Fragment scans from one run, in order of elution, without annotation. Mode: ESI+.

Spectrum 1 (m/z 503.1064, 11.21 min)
- s (20-100%): 415.0368,344.9763,341.0176,326.9657,299.0616,281.0511,221.0843,149.0448,147.0656
- m (5-20%): 359.0289,239.0948,167.0555
- w (0-5%): 399.0046,324.9868,96.0294

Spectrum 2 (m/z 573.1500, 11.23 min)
- s (20-100%): 573.1467,572.3612
- m (5-20%): 573.3602

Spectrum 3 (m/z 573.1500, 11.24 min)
- s (20-100%): 564.1461,555.3320,524.1341
- m (5-20%): 565.0569,556.3407,554.3192,541.2045,537.5382,523.2535,515.2628,513.2642,487.9913,485.2738,376.1390,375.1026,374.1723,163.1486
- w (0-5%): 563.3301,536.4301,527.3570,351.1161,311.3028

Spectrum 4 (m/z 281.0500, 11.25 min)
- s (20-100%): 263.1820,245.1739,207.0586,206.1758,151.0669
- m (5-20%): 266.8935,264.9576,262.1334,223.1831,205.0603,196.9995,194.9592,193.1671,169.0084,167.1658,150.1522,148.9496,146.0898,144.1006,125.1129,123.0889,121.0464

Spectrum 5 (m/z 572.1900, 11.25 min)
- s (20-100%): 185.1829,132.9488,126.9502,114.1216

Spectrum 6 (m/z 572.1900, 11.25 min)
- s (20-100%): 563.0465,523.0107
- m (5-20%): 563.8520,555.2290,554.2568,521.5579,375.0429,373.0355,371.0916
- w (0-5%): 519.3473,488.0094,486.9400,483.2394,449.0299,440.7746,399.3705,374.0356,371.9845,358.1128,351.0281,337.1815,173.1171

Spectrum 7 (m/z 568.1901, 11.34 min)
- s (20-100%): 519.0444,476.3310,338.2358
- m (5-20%): 550.4096,475.7152,430.2611,371.0594
- w (0-5%): 551.3063,549.6104,535.4120,458.3358,429.3425,415.3705,337.2682,283.1949,223.1792,209.1490,189.1515,187.1714,185.1008,159.0321,145.0836

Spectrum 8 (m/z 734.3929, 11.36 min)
- s (20-100%): 678.3007,621.2816,528.1782,482.2491,464.2241,448.2346,369.1523
- m (5-20%): 481.2188,366.1941,348.1860,302.2305,260.0882
- w (0-5%): 717.3877,716.3549,651.3036,621.9172,595.2266,466.2206,433.1266,310.1649,180.9756

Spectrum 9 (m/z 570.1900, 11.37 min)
- s (20-100%): 553.3134,552.3098,521.0208,478.3058,477.3422,476.5461,373.0534,371.1961,339.3419
- m (5-20%): 551.4203,520.0159,510.1857,509.4489,505.1283,485.1729,475.3049,431.3129,419.1360,340.2362,338.2720
- w (0-5%): 507.2118,430.3553

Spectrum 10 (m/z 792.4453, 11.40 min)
- s (20-100%): 734.3934,621.3091
- m (5-20%): 528.2252,464.2550,369.1820,366.2193,184.0731,96.0805
- w (0-5%): 678.3340,482.2659,448.2611,433.1527,310.1544,260.1037,181.0262

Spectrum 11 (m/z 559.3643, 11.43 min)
- s (20-100%): 503.2129
- m (5-20%): 447.1516
- w (0-5%): 541.4620,461.3565,447.3436,429.3763,417.3734,353.1061,319.2634,305.2477,291.2316

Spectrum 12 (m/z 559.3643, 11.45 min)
- s (20-100%): 541.4321,503.1950
- m (5-20%): 523.3386,504.1747
- w (0-5%): 550.9891,550.3271,542.3113,540.4562,515.2598,505.3456,499.1192,489.1357,475.4109,474.2153,461.4032,447.4425,443.3173,433.2735,429.3825,417.4666,305.2606,255.1564

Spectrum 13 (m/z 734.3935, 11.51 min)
- s (20-100%): 734.3932,678.3425,621.3713,528.2020,482.2510,464.2476,369.1788
- m (5-20%): 716.4002,649.1822,481.2468,448.2939,366.1946,348.2703,302.2128,260.1920
- w (0-5%): 717.4539,679.3367,674.6429,529.1660,466.3127,310.2006,180.9407

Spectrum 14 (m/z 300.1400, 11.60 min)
- s (20-100%): 283.1712,282.1890,245.2813,239.9433,168.0008
- m (5-20%): 271.8716,265.1037,264.2451,259.1093,258.0482,254.8245,254.1914,253.1684,237.0063,215.0466,200.1576,183.1093,164.9224,97.1289
- w (0-5%): 283.9637,109.0342,107.0992

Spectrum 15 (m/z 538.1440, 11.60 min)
- s (20-100%): 417.0365,371.1647,358.7121,355.8211,339.3358,301.0623,283.0490,281.0482,157.1971,149.0454,143.8119,109.1005,103.0410

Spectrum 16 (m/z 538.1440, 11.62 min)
- s (20-100%): 521.1867,520.5714,519.5157
- m (5-20%): 505.2264,503.3875,502.7299,492.4118,480.3794,479.4839,478.1553,477.3150,475.1628,467.3589,456.0209,453.1629,449.8221,430.9773,397.1902,299.1387,283.2803,282.1298,197.1315

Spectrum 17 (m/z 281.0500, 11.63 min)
- s (20-100%): 263.1096,207.0803
- m (5-20%): 245.0992,235.2200,222.9830,221.1391,206.1771,205.1935,203.1653,193.0870,169.0287,149.9841,149.1301,123.0626
- w (0-5%): 265.0951,264.1562,239.0829,137.0981,120.9544,111.0329,109.0248,104.9781

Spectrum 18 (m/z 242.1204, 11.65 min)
- s (20-100%): 233.1700,225.1360,224.0485,220.1267,206.1313,200.0487,183.1555,167.9958,111.0995,98.0575
- m (5-20%): 227.1346,205.1639,199.1999,179.1341,167.1873,160.1481,151.1175,136.9926,126.9978,116.0812,97.0937,59.0206

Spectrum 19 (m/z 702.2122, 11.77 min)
- s (20-100%): 355.0694,341.0171,281.0508,223.0631
- m (5-20%): 429.0868,371.0973,359.0289,299.0605,285.0098,266.9994,225.0418,149.0447
- w (0-5%): 642.2932,624.0285,583.5776,314.2832,286.7808,251.9161,214.1719,207.0310,198.0257,148.9717

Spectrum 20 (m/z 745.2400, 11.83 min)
- s (20-100%): 727.5817,726.5927,716.3490,715.5271,689.2039,685.6291,661.4611,448.0277
- m (5-20%): 709.5204,689.8096,660.0378,625.7426,615.2708,556.3547,547.2097,447.2907,387.0033,383.2455,369.1735,358.4307,353.2882,351.1600

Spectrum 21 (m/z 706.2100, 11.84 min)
- s (20-100%): 670.9814,449.0226,448.0423,447.0878,433.0536,431.0970,374.1210,373.0503
- m (5-20%): 669.2361,446.1869,445.1526,432.1157,429.2791,375.1367,372.0856,358.1904,357.1205,356.0873,299.1577,282.9983,225.1811,223.0168

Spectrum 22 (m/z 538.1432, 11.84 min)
- s (20-100%): 299.0624,281.0512,225.0429,223.0634
- m (5-20%): 521.8349,448.7594,421.0301,374.1788,369.9139,230.8875,207.0326,180.9751,175.1125,149.0450,124.9559,97.9231,96.8931

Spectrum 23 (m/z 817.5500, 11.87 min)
- s (20-100%): 632.1490,576.1750
- m (5-20%): 688.2452,219.1056
- w (0-5%): 800.5847,687.1893,632.8389,630.1252,574.7109,538.2258

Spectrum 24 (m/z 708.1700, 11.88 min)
- s (20-100%): 673.1412,449.2164,447.1544

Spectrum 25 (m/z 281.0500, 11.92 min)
- s (20-100%): 263.0240,245.1977,207.1204,206.2531
- m (5-20%): 267.0468,264.3259,254.9507,239.2945,235.1419,223.1573,221.0528,211.0620,205.2408,197.2047,193.8620,193.0318,181.1336,169.1075,150.9710,149.0449,123.0860,109.0812

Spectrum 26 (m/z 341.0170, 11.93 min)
- s (20-100%): 325.9697,324.9868
- m (5-20%): 327.0015,322.3671,285.2894,267.1403
- w (0-5%): 323.2772,305.1054,281.0451,259.2827,249.2525,215.0984,211.1992,209.2048,197.2334,177.2054,163.1050,137.1806,111.0306,109.1056,95.1081,81.0751

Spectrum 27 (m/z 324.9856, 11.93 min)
- s (20-100%): 307.1948,279.1807
- m (5-20%): 308.2478,306.2588,289.2442,283.2363,269.1863,267.1112,265.2182,250.8610,237.0800,200.2207,195.0820,193.1795,190.8800,183.1257,165.0738,163.0882,137.0890,123.1077,109.1223
- w (0-5%): 189.1168

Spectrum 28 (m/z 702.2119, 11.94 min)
- s (20-100%): 359.0272,355.0691,341.0174,299.0621,285.0087,281.0513,223.0633
- m (5-20%): 589.3404,551.6932,429.0850,371.0981,266.9989,257.7527,225.0445,172.9743,149.0453,94.0785
- w (0-5%): 406.3220,257.2317,149.8146

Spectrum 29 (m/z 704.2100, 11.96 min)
- s (20-100%): 668.9833,447.1326,446.0587,445.0769,431.1225,430.0233,429.0879,373.0172,372.0701
- m (5-20%): 686.6031,667.4000,653.2015,521.1512,370.9973,357.0026,356.1236,355.0845,299.1340,297.0627,282.1839,281.1188,223.1539

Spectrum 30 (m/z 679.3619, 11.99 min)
- s (20-100%): 662.3357,661.5099,643.2778,635.5026,633.2720,622.2437,619.5275,594.6509,521.4351,399.9271,211.1833
- m (5-20%): 631.5953,588.4688,547.3635,510.5385,504.5353,489.7451,471.3274,464.2820,373.3012,361.1391

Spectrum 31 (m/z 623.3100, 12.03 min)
- s (20-100%): 623.3163,434.1567,433.1536
- m (5-20%): 435.1591,244.9972
- w (0-5%): 566.2504,510.1878,378.0941,377.0913,352.1743,322.0322,321.0288,296.1118,295.1095,280.1180,279.1127,239.0467,223.0516,190.1669,189.1637,148.1199,147.1166

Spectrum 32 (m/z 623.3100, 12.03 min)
- s (20-100%): 567.1716,566.1945,510.1045,435.0641,434.0854,433.1035
- m (5-20%): 565.3373,511.1049,509.1137,454.0621,453.0385,378.0317,377.0226,352.1036,351.1319,295.0416,280.1447,279.0706,272.1386
- w (0-5%): 337.0928,320.9098,296.0385

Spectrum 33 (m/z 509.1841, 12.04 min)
- s (20-100%): 453.0452
- m (5-20%): 460.0641,279.0809,223.0140
- w (0-5%): 459.1607,396.9976,297.1004,240.9995,238.0400,237.0401

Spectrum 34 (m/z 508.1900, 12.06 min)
- s (20-100%): 459.0602,453.0829,237.0812
- w (0-5%): 311.1115,279.1159,223.0167

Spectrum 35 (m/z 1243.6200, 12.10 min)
- s (20-100%): 623.2258,622.2551,621.2635
- w (0-5%): 917.7208,567.3961,510.2715,434.2656,433.1951

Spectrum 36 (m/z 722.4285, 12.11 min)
- s (20-100%): 705.3849,704.3033,676.2859,661.9786,661.1245,623.1526,621.3656,579.2565,577.3621,471.0825,441.2150,409.2758,353.3298,325.3980
- m (5-20%): 662.6265,659.2513,648.5163,478.3037,447.1693,270.1815,242.2796,241.1809

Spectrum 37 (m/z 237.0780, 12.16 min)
- s (20-100%): 219.1762,180.2058,177.0218,113.1380,105.0504,104.0601
- m (5-20%): 220.1909,201.2417,173.0812,160.1099,137.1300,122.9894,121.0208
- w (0-5%): 209.2264,154.9895,125.0227

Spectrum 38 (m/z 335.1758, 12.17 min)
- s (20-100%): 279.1220,271.2148,243.2467
- m (5-20%): 281.0797,277.1479,223.0355,215.0991,213.2335,204.9595
- w (0-5%): 317.3584,305.9501,305.2390,283.0707,280.3165,269.3054,255.2669,253.2868,231.1021,199.2499,193.0529,159.1299,123.0699

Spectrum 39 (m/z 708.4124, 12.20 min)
- s (20-100%): 621.3222
- m (5-20%): 623.1937,622.2921,549.2125
- w (0-5%): 690.3074,664.4053,649.1402,610.5330,565.1785,516.6026,491.5054,419.2662,371.3957,305.3023,164.0782

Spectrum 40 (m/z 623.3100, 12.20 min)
- s (20-100%): 623.3163,434.1566,433.1537
- m (5-20%): 435.1592
- w (0-5%): 566.2503,511.1888,510.1905,509.1702,378.0945,377.0911,352.1757,322.0322,321.0278,296.1125,295.1093,279.1136,244.9972,223.0508,190.1670,189.1633,148.1202,147.1166

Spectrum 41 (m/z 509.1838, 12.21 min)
- s (20-100%): 509.1850,454.1255,453.1223,224.0550,223.0518
- m (5-20%): 398.0633,397.0600,298.1285,297.1251,280.1174,279.1141,241.0625
- w (0-5%): 267.1144,242.0658,239.0466,231.0788,205.0414,175.0154,159.0803,147.0202,143.0856,141.0698

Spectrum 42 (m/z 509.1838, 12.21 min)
- s (20-100%): 461.1168,454.0908,453.1162
- m (5-20%): 397.0545,279.1123,223.0468
- w (0-5%): 460.2198,398.0211,297.1113,280.1325,241.0775,239.0825,238.1180,237.0783,224.0538

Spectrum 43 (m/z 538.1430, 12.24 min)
- s (20-100%): 104.1067
- m (5-20%): 184.0734
- w (0-5%): 356.6569,340.3975,327.2325,295.7061,255.0017,238.9677,216.8405,208.0817,183.7897,128.8793,101.9466

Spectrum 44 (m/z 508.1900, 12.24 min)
- s (20-100%): 237.0793
- m (5-20%): 453.1229,223.0518
- w (0-5%): 397.0591,311.0985,297.1240,279.1140,241.0613,163.0611

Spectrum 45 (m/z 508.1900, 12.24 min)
- s (20-100%): 459.0267,453.0225,237.0150
- m (5-20%): 279.1292,223.0547
- w (0-5%): 490.5736,397.0641,311.0816,204.8816

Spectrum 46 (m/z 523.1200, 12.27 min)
- s (20-100%): 505.1624,301.0120,299.9872,299.0331,297.0493,283.0379,282.1423,281.0710,225.0590,223.0630
- m (5-20%): 506.9473,504.5231,491.1347,465.2528,421.3009,298.1704,208.0554
- w (0-5%): 467.3644,463.3926,285.0285,227.0290,225.9693

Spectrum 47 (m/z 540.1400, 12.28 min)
- s (20-100%): 523.0413
- m (5-20%): 522.2700,521.1590,480.5742,327.1796
- w (0-5%): 531.7791,495.2574,494.0293,479.7220,477.2497,455.8209,454.1245,421.1660,416.3160,365.0570,352.3183,316.3365,307.1823,298.1805,260.0357,191.1130,185.1092

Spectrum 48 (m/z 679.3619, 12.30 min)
- s (20-100%): 662.3405,661.3565,635.7864,621.3926,606.4204,579.0229,517.3289,483.4685,477.2101,341.4238
- m (5-20%): 646.3367,645.6632,623.2683,529.3419,519.4023,505.5120,468.2083,449.1070,395.2047,357.1184,268.1097,247.0433

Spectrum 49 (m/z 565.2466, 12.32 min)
- s (20-100%): 509.1183
- m (5-20%): 453.0637,335.1437,279.1767,271.1666
- w (0-5%): 547.3824,243.1250,241.1360,223.0748,215.0488,213.0833,159.0735

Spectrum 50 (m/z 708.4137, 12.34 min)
- s (20-100%): 691.4405,650.5300,623.5961,622.6638,621.3020
- m (5-20%): 690.5310,689.4283,677.5388,657.3828,655.4570,652.5146,648.6244,647.9438,645.0023,614.0438,610.5983,607.3320,572.2020,531.0592,406.3770,297.0464,168.0618

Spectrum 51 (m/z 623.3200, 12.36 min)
- s (20-100%): 623.3167,434.1570,433.1540
- m (5-20%): 435.1594
- w (0-5%): 567.2482,566.2500,378.0942,377.0911,321.0271,296.1127,295.1102,280.1179,246.0013,244.9971,239.0467,223.0520,189.1643,148.1199,147.1168

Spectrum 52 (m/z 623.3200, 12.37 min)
- s (20-100%): 567.2219,566.2990,511.1653,510.1837,434.1317
- m (5-20%): 435.1394,433.1247,337.1642,336.1910,335.1760,279.1381,273.2272,272.2026,271.2065,242.1676
- w (0-5%): 565.3789,509.1680,454.0682,280.1241,243.1627,241.1527,215.1428

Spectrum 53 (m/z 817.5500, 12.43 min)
- s (20-100%): 744.5161,688.3693
- m (5-20%): 800.6586,799.6506,743.8795,732.4542,687.5040,632.3054,576.3599,184.0325
- w (0-5%): 804.7932,773.5448,760.0132,757.6370,755.4752,745.5250,743.1361,733.4003,724.8959,693.6359,645.6067,383.9594

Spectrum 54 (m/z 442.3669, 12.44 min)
- s (20-100%): 357.1467
- m (5-20%): 358.1494
- w (0-5%): 387.9095,387.1147,385.1707,375.8891,329.6700,322.8167,181.9502,142.0462,129.0093

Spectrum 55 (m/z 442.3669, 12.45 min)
- s (20-100%): 425.2427,358.1247,357.1496
- m (5-20%): 424.4433,385.2655,383.2459,382.0636,369.2682,313.2114,312.1363
- w (0-5%): 434.2548,407.2707,400.3510,387.1729,384.4032,355.2408,311.0417,309.2868,308.3483,255.1418,254.1581,221.1708

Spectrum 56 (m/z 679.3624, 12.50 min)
- s (20-100%): 662.4506,661.3256,623.4460,619.5098,594.6420
- m (5-20%): 670.0826,643.5960,631.6932,621.2738,614.7153,608.9391,605.6382,592.3819,591.0955,575.2049,563.2076,521.5253,491.5877,473.2733,419.4438,371.2514,208.1112

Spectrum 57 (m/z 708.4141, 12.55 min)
- s (20-100%): 691.5984,690.5284,689.6452,673.4998,672.4976,650.2506,648.8682,648.2563,643.4111,623.5636,622.7627,621.3267,548.9954,536.3607
- m (5-20%): 671.6559,651.1497,647.6364,626.8387,599.8417,559.4998,486.8378,437.1920

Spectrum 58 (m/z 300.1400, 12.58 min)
- s (20-100%): 283.3148,282.3496
- m (5-20%): 283.9809,266.7760,265.2690,263.2994,258.1266,256.1296,255.3171,233.1376,222.8724,221.7683,215.1296,210.8609,184.1875,169.8738,168.1014,164.9414,149.0377,114.1070,112.1235,106.1100

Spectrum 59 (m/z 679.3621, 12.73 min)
- s (20-100%): 679.3524,662.4119,661.3997,623.3994,621.4259,594.1481,549.3446
- m (5-20%): 660.7658,643.4210,634.9682,622.3145,620.7183,619.2816,605.2245,603.5430,585.1724,567.4846,543.4238,505.5829,494.2367,473.3263,335.1655

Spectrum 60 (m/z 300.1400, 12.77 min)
- s (20-100%): 283.2503,282.1119,226.1204,168.0624
- m (5-20%): 264.3204,258.1624,248.0767,223.0643,214.9706,212.2447,210.0927,152.0388
- w (0-5%): 280.3497,268.1360,240.2300,203.2556,200.0308,194.0775,192.1761,107.9345,103.0879,82.9213

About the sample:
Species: Homo sapiens
Instrument: LTQ Velos ETD
This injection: material: blood plasma; method: LC-MS/MS lipidomics, positive mode; clinical group: undiagnosed disease network participant (proband or relative)
Dataset: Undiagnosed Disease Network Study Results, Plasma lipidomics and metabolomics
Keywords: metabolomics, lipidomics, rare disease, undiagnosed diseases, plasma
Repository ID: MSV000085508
